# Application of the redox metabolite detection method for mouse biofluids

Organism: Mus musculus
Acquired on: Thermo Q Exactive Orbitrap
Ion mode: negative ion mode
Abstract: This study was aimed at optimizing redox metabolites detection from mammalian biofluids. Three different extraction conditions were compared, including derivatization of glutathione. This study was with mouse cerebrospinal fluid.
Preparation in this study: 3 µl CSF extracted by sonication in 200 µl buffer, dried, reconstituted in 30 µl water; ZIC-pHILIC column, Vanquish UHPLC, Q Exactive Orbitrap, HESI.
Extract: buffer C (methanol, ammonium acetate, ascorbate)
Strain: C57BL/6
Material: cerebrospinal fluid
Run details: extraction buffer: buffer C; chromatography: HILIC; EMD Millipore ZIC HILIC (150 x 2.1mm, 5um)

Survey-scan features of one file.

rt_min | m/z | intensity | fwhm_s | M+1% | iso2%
9.79 | 198.954 | 4.4e4 | 24 | - | -
9.79 | 232.925 | 3.8e4 | 18 | - | -
9.79 | 191.028 | 3.8e4 | 8 | - | -
9.79 | 350.045 | 3.1e4 | 3 | - | -
9.79 | 188.020 | 2.9e4 | 24 | - | -
9.79 | 111.045 | 2.7e4 | 17 | - | -
9.79 | 223.798 | 2.2e4 | 6 | - | -
9.81 | 192.973 | 7.2e4 | 18 | - | -
9.81 | 94.993 | 3.4e4 | 15 | - | -
9.81 | 211.134 | 2.2e4 | 8 | - | -
9.84 | 127.897 | 2.8e4 | 24 | - | -
9.84 | 328.950 | 2.8e4 | 16 | - | -
9.84 | 159.023 | 2.6e4 | 8 | - | -
9.84 | 166.023 | 2.6e4 | 8 | - | -
9.84 | 74.025 | 2.5e4 | 6 | - | -
9.84 | 178.095 | 2.5e4 | 17 | - | -
9.84 | 163.113 | 2.4e4 | 14 | - | -
9.84 | 275.041 | 2.4e4 | 16 | - | -
9.86 | 137.041 | 2.2e5 | 14 | - | -
9.86 | 96.977 | 1.0e5 | 6 | - | -
9.86 | 174.089 | 7.2e4 | 16 | - | -
9.86 | 252.994 | 4.1e4 | 17 | - | -
9.86 | 374.054 | 4.1e4 | 16 | - | -
9.86 | 171.066 | 3.8e4 | 39 | - | -
9.86 | 149.097 | 3.8e4 | 11 | - | -
9.86 | 221.182 | 2.9e4 | 8 | - | -
9.86 | 154.087 | 2.6e4 | 21 | - | -
9.86 | 244.985 | 2.1e4 | 9 | - | -
9.89 | 213.002 | 1.2e5 | 55 | - | -
9.89 | 117.056 | 3.2e4 | 15 | - | -
9.89 | 388.972 | 2.9e4 | 16 | - | -
9.89 | 194.082 | 2.8e4 | 24 | - | -
9.91 | 191.010 | 1.0e5 | 17 | - | -
9.91 | 131.083 | 8.8e4 | 16 | - | -
9.91 | 129.014 | 5.3e4 | 8 | - | -
9.91 | 109.041 | 3.8e4 | 35 | - | -
9.91 | 274.057 | 2.1e4 | 12 | - | -
9.94 | 306.985 | 5.1e4 | 5 | - | -
9.94 | 219.034 | 4.8e4 | 32 | - | -
9.94 | 332.063 | 4.1e4 | 3 | - | -
